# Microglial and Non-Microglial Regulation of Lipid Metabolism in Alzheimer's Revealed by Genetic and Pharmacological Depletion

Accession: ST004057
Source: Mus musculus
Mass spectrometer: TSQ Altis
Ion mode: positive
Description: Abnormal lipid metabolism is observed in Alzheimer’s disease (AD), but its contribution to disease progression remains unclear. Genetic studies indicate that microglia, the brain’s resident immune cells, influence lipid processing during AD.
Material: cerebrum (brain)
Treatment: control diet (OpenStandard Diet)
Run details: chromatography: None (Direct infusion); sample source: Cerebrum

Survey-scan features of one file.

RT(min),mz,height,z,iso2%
0.08,749.8,4.9e5,-,-
0.08,550.1,3.1e5,-,-
0.10,929.5,3.6e5,-,-
0.12,561.1,3.5e5,-,-
0.12,980.2,2.8e5,-,-
0.13,903.4,3.0e5,-,-
0.15,972.2,3.2e5,-,-
0.15,865.2,2.9e5,-,-
0.15,953.2,2.9e5,-,-
0.15,943.2,2.7e5,-,-
0.17,645.8,4.0e5,-,-
0.18,617.1,5.2e5,-,-
0.18,866.0,3.3e5,-,-
0.18,550.4,3.3e5,-,-
0.20,751.2,7.7e5,-,-
0.20,887.9,3.1e5,-,-
0.22,549.3,4.4e5,-,-
0.22,510.2,3.3e5,-,-
0.22,936.1,3.0e5,-,-
0.23,875.3,2.8e5,-,-
0.25,932.3,2.8e5,-,-
0.25,881.9,2.8e5,-,-
0.27,716.0,3.2e5,-,-
0.27,871.9,2.9e5,-,-
0.28,857.8,5.1e5,-,-
0.28,878.8,3.3e5,-,-
0.28,929.7,3.3e5,-,-
0.28,867.2,3.1e5,-,-
0.28,611.5,2.7e5,-,-
0.30,535.0,3.5e5,-,-
0.30,988.7,2.8e5,-,-
0.32,893.9,2.8e5,-,-
0.33,667.3,3.8e5,-,-
0.33,964.9,3.1e5,-,-
0.33,946.0,2.8e5,-,-
0.35,717.5,4.9e5,-,-
0.35,975.6,4.0e5,-,-
0.35,942.5,3.4e5,-,-
0.35,890.5,3.2e5,-,-
0.37,702.8,3.5e5,-,-
0.37,894.7,3.2e5,-,-
0.37,565.6,2.9e5,-,-
0.37,959.1,2.8e5,-,-
0.37,984.4,2.7e5,-,-
0.38,824.9,5.1e5,-,-
0.38,655.5,2.9e5,-,-
0.38,559.6,2.8e5,-,-
0.38,635.0,2.8e5,-,-
0.40,896.7,4.1e5,-,-
0.40,669.0,3.7e5,-,-
0.40,901.6,3.2e5,-,-
0.40,881.5,3.2e5,-,-
0.40,926.6,3.0e5,-,-
0.40,909.6,2.8e5,-,-
0.43,971.9,3.0e5,-,-
0.43,989.7,2.7e5,-,-
0.45,936.6,3.6e5,-,-
0.45,947.9,2.9e5,1,-
0.47,688.7,5.2e5,-,-
0.47,677.4,3.6e5,-,-
0.47,686.6,3.4e5,-,-
0.47,852.1,3.4e5,-,-
0.47,945.0,3.1e5,-,-
0.47,956.5,2.9e5,-,-
0.47,863.2,2.8e5,-,-
0.47,540.7,2.8e5,-,-
0.48,853.3,4.5e5,-,-
0.48,970.1,3.3e5,-,-
0.48,521.2,2.9e5,-,-
0.50,908.7,2.8e5,-,-
0.52,879.0,3.7e5,-,-
0.52,882.5,3.1e5,-,-
0.52,941.0,2.8e5,-,-
0.53,750.1,7.8e5,-,-
0.53,689.2,4.6e5,-,-
0.53,690.8,4.5e5,-,-
0.53,953.5,3.5e5,-,-
0.53,661.5,3.4e5,-,-
0.53,714.7,3.3e5,-,-
0.53,659.4,3.1e5,-,-
0.55,826.1,4.1e5,-,-
0.55,589.1,3.0e5,-,-
0.55,987.9,2.9e5,-,-
0.57,898.4,3.6e5,-,-
0.57,532.5,3.4e5,-,-
0.58,595.3,3.8e5,-,-
0.58,865.9,3.5e5,-,-
0.58,647.1,2.9e5,-,-
0.58,997.8,2.8e5,-,-
0.58,952.0,2.8e5,-,-
0.60,985.4,3.1e5,-,-
0.60,972.7,3.1e5,1,-
0.60,937.4,3.0e5,-,-
0.60,958.6,2.9e5,-,-
0.60,953.0,2.9e5,-,-
0.60,882.0,2.8e5,-,-
0.62,720.6,4.0e5,-,-
0.62,969.5,3.6e5,-,-
0.62,971.3,3.0e5,-,-
0.62,909.1,2.9e5,1,-
0.63,721.6,5.0e5,-,-
0.63,897.5,4.7e5,-,-
0.63,702.8,3.6e5,-,-
0.63,906.7,3.5e5,-,-
0.63,931.9,2.8e5,-,-
0.65,912.1,3.0e5,-,-
0.65,883.1,2.9e5,-,-
0.65,536.6,2.8e5,-,-
0.67,689.4,3.7e5,-,-
0.67,876.9,3.3e5,-,-
0.67,661.8,3.3e5,-,-
0.67,917.3,3.3e5,-,-
0.67,647.5,3.2e5,-,-
0.67,986.0,2.8e5,-,-
0.67,983.9,2.8e5,-,-
0.68,710.8,8.7e5,-,-
0.68,872.6,3.8e5,-,-
0.68,678.6,3.0e5,-,-
0.70,828.2,5.0e5,-,-
0.70,691.2,4.5e5,-,-
0.70,874.2,4.0e5,-,-
0.70,902.9,3.7e5,-,-
0.70,667.5,3.5e5,-,-
0.70,885.2,3.4e5,-,-
0.70,953.8,3.2e5,-,-
0.70,970.8,3.2e5,-,-
0.70,927.1,3.1e5,-,-
0.70,889.9,3.0e5,1,-
0.70,983.3,2.8e5,-,-
0.72,731.3,6.6e5,-,-
0.72,883.7,3.4e5,-,-
0.72,888.6,3.3e5,-,-
0.72,939.7,3.1e5,-,-
0.72,939.0,2.9e5,-,-
0.72,605.4,2.8e5,-,-
0.73,716.2,4.6e5,-,-
0.73,896.8,4.2e5,-,-
0.73,924.0,3.2e5,-,-
0.73,994.9,3.0e5,-,-
0.75,978.0,2.9e5,-,-
0.75,905.5,2.9e5,-,-
0.75,962.9,2.9e5,-,-
0.77,869.4,4.1e5,-,-
0.77,951.4,3.0e5,-,-
0.78,956.7,3.0e5,-,-
0.78,945.6,2.8e5,-,-
0.80,750.9,6.9e5,-,-
0.82,886.6,3.8e5,-,-
0.82,893.2,3.6e5,-,-
0.82,925.6,2.9e5,-,-
0.83,688.9,4.3e5,-,-
0.83,920.3,3.6e5,-,-
0.83,613.3,3.2e5,-,-
0.83,991.8,2.8e5,-,-
0.83,974.4,2.7e5,-,-
0.85,866.7,3.6e5,-,-
0.85,720.7,3.4e5,-,-
0.85,892.3,3.1e5,-,-
0.85,615.6,3.1e5,-,-
0.85,970.4,2.9e5,-,-
0.87,876.7,3.9e5,-,-
0.87,589.5,3.4e5,-,-
0.87,574.9,3.4e5,-,-
0.87,998.8,3.3e5,-,-
0.87,927.4,3.3e5,-,-
0.87,982.1,3.1e5,-,-
0.87,954.4,2.9e5,-,-
0.89,825.1,4.5e5,-,-
0.89,719.0,3.5e5,-,-
0.89,935.9,3.2e5,-,-
0.89,543.1,2.9e5,-,-
0.89,985.8,2.7e5,-,-
0.90,896.0,3.4e5,-,-
0.90,615.2,3.1e5,-,-
0.90,937.6,2.8e5,-,-
0.92,946.6,3.0e5,-,-
0.92,940.2,2.9e5,-,-
0.92,651.0,2.8e5,-,-
0.94,826.4,5.4e5,-,-
0.94,687.3,4.4e5,-,-
0.94,703.5,3.3e5,-,-
0.94,974.5,2.9e5,1,-
0.94,877.3,2.9e5,-,-
0.94,942.1,2.8e5,-,-
0.95,880.9,3.2e5,-,-
0.95,986.3,2.9e5,1,-
0.95,989.6,2.8e5,-,-
0.97,654.5,3.9e5,-,-
0.97,603.7,3.0e5,-,-
0.97,894.4,2.8e5,-,-
0.97,602.5,2.8e5,-,-
0.97,922.5,2.8e5,-,-
0.97,979.8,2.7e5,-,-
0.99,750.4,1.2e6,-,-
0.99,629.4,4.1e5,-,-
0.99,549.4,4.0e5,-,-
0.99,892.7,3.1e5,-,-
0.99,942.6,3.0e5,-,-
0.99,936.2,3.0e5,-,-
0.99,933.8,2.8e5,-,-
0.99,904.9,2.7e5,-,-
0.99,916.2,2.7e5,-,-
1.00,677.2,3.5e5,-,-
1.00,942.8,3.3e5,-,-
5.02,913.8,6.4e5,-,-
5.02,969.9,2.8e5,-,-
5.04,750.7,1.0e6,-,-
5.04,822.4,9.4e5,-,-
5.04,717.2,4.0e5,-,-
5.04,878.3,3.6e5,-,-
5.05,948.5,2.8e5,-,-
5.06,930.3,3.0e5,1,-
5.06,609.6,2.9e5,-,-
5.06,874.3,2.9e5,-,-
5.06,883.2,2.8e5,-,-
5.06,895.1,2.7e5,-,-
5.09,889.4,3.4e5,-,-
5.10,704.1,3.8e5,-,-
5.10,882.5,3.5e5,1,-
5.12,732.1,5.6e5,-,-
5.12,862.6,4.7e5,-,-
5.12,866.5,4.1e5,-,-
5.12,851.8,3.6e5,-,-
5.12,932.3,2.8e5,-,-
5.13,877.3,2.9e5,-,-
5.13,657.3,2.8e5,-,-
5.14,667.4,3.4e5,-,-
5.16,896.7,4.2e5,-,-
5.17,824.2,4.7e5,-,-
5.17,826.3,4.4e5,-,-
5.17,601.7,3.8e5,-,-
5.17,645.6,3.6e5,-,-
5.17,901.5,3.1e5,-,-
5.17,957.7,2.9e5,-,-
5.18,870.3,3.4e5,-,-
5.18,637.3,2.9e5,1,-
5.18,916.3,2.9e5,-,-
5.18,949.0,2.7e5,-,-
5.20,858.6,3.9e5,-,-
5.21,690.6,3.9e5,-,-
5.21,903.6,3.1e5,1,-
5.22,727.3,4.4e5,-,-
5.22,912.8,3.3e5,-,-
5.22,949.6,3.1e5,-,-
5.22,947.7,2.9e5,-,-
5.24,691.3,4.3e5,-,-
5.24,910.5,3.0e5,1,-
5.24,930.7,2.9e5,-,-
5.24,935.8,2.8e5,-,-
5.25,907.0,2.8e5,-,-
5.25,944.5,2.8e5,-,-
5.25,876.2,2.8e5,-,-
5.26,872.7,3.7e5,-,-
5.26,721.6,3.5e5,-,-
5.26,921.0,3.2e5,1,-
5.28,858.7,4.3e5,1,-
5.29,853.7,3.8e5,-,-
5.29,600.9,3.1e5,-,-
5.30,912.3,3.1e5,-,-
5.30,923.1,2.9e5,-,-
5.30,948.7,2.9e5,-,-
5.32,958.1,2.8e5,1,-
5.33,876.7,3.7e5,-,-
5.33,878.9,3.3e5,-,-
5.33,728.8,2.9e5,-,-
5.34,884.7,4.6e5,-,-
5.34,892.0,3.3e5,-,-
5.34,897.9,3.1e5,-,-
5.34,889.9,3.1e5,1,-
5.36,722.8,6.3e5,-,-
5.36,827.1,4.7e5,-,-
5.36,929.3,2.7e5,-,-
5.37,913.8,6.1e5,-,-
5.37,859.3,3.1e5,-,-
5.37,931.2,2.8e5,-,-
5.37,923.4,2.8e5,-,-
5.38,728.5,4.4e5,-,-
5.38,852.3,3.3e5,1,-
5.38,969.2,3.2e5,-,-
5.38,920.1,3.1e5,-,-
5.38,907.4,2.9e5,-,-
5.40,871.6,4.2e5,-,-
5.40,885.3,3.2e5,-,-
5.40,716.2,3.0e5,-,-
5.41,691.2,4.8e5,-,-
5.41,721.2,3.9e5,-,-
5.41,866.9,3.5e5,-,-
5.41,967.8,3.0e5,-,-
5.41,971.3,3.0e5,1,-
5.41,604.4,2.7e5,-,-
5.42,893.5,2.9e5,-,-
5.44,691.7,4.2e5,-,-
5.44,603.5,3.1e5,-,-
5.44,942.0,3.0e5,-,-
5.45,926.6,3.0e5,-,-
5.46,897.2,3.8e5,-,-
5.46,870.2,3.1e5,-,-
5.46,624.7,3.0e5,-,-
5.46,869.2,2.8e5,-,-
5.48,984.6,2.9e5,-,-
5.49,746.6,1.6e6,-,-
5.49,686.5,3.1e5,-,-
5.50,632.1,3.1e5,-,-
5.50,924.0,3.0e5,-,-
5.52,745.7,4.8e5,-,-
5.52,691.5,3.9e5,-,-
5.52,987.4,3.1e5,-,-
5.52,971.7,3.0e5,-,-
5.52,981.6,2.9e5,-,-
5.52,957.9,2.8e5,-,-
5.52,940.5,2.8e5,-,-
5.53,901.1,3.7e5,-,-
5.53,924.6,3.1e5,-,-
5.54,996.1,3.3e5,-,-
5.54,667.1,2.8e5,-,-
5.56,826.3,5.0e5,-,-
5.56,718.8,3.7e5,-,-
5.56,905.1,3.7e5,-,-
5.56,944.2,2.9e5,1,-
5.56,872.1,2.8e5,-,-
5.57,895.7,3.7e5,-,-
5.57,729.0,3.5e5,-,-
5.57,719.7,3.3e5,-,-
5.57,988.6,2.8e5,-,-
5.57,957.5,2.7e5,-,-
5.58,852.8,4.0e5,-,-
5.58,716.1,3.4e5,-,-
5.58,911.9,3.2e5,-,-
5.60,775.1,1.5e6,-,-
5.60,718.1,4.0e5,-,-
5.60,874.6,3.4e5,-,-
5.60,880.3,3.2e5,-,-
5.60,868.3,3.2e5,-,-
5.60,926.9,2.9e5,-,-
5.60,894.6,2.8e5,-,-
5.60,883.3,2.8e5,-,-
5.61,728.0,4.1e5,-,-
5.61,892.6,3.2e5,-,-
5.61,619.2,3.1e5,-,-
5.61,929.7,3.0e5,-,-
5.61,967.2,3.0e5,-,-
5.61,906.2,2.8e5,-,-
5.62,896.4,4.5e5,-,-
5.62,720.4,3.5e5,-,-
5.62,912.7,3.5e5,-,-
5.62,940.9,3.2e5,-,-
5.62,950.5,2.9e5,-,-
5.62,932.6,2.8e5,-,-
5.62,949.8,2.8e5,-,-
5.62,947.4,2.8e5,-,-
5.62,944.6,2.8e5,-,-
5.62,668.6,2.7e5,-,-
5.64,826.6,6.3e5,-,-
5.64,712.5,4.8e5,-,-
5.64,717.3,3.9e5,-,-
5.64,709.3,3.8e5,-,-
5.64,902.8,3.7e5,1,-
5.64,974.3,3.3e5,-,-
5.64,951.7,3.0e5,-,-
5.64,992.9,2.8e5,-,-
5.65,913.5,4.6e5,-,-
5.65,645.7,3.4e5,-,-
5.65,920.5,3.3e5,-,-
5.65,872.4,3.3e5,-,-
5.65,917.7,2.8e5,-,-
5.65,957.1,2.8e5,1,-
5.66,852.2,3.6e5,-,-
5.66,979.5,3.0e5,1,-
5.66,996.8,2.9e5,-,-
5.66,651.0,2.8e5,-,-
5.68,869.6,4.6e5,-,-
5.68,875.5,3.1e5,-,-
5.68,931.6,3.0e5,-,-
5.68,890.5,2.9e5,-,-
5.69,732.5,7.3e5,-,-
5.69,687.7,3.9e5,-,-
5.69,858.2,3.8e5,-,-
5.69,894.1,3.0e5,-,-
5.69,928.3,2.9e5,-,-
5.70,750.1,7.8e5,-,-
5.70,730.2,6.5e5,-,-
5.70,621.1,3.2e5,-,-
5.72,998.8,3.0e5,-,-
5.72,976.6,2.9e5,-,-
5.73,964.5,3.1e5,-,-
5.73,935.5,2.9e5,-,-
5.73,979.1,2.8e5,1,-
5.74,899.8,5.2e5,-,-
5.74,930.7,3.2e5,-,-
5.74,883.7,3.1e5,-,-
5.74,912.4,3.0e5,-,-
5.76,971.3,3.1e5,-,-
5.77,689.3,4.7e5,-,-
5.77,631.3,3.6e5,-,-
5.77,868.2,3.2e5,-,-
5.77,962.7,3.0e5,-,-
5.77,943.4,2.9e5,-,-
5.77,639.7,2.8e5,-,-
5.78,878.6,4.1e5,-,-
5.78,914.3,4.1e5,-,-
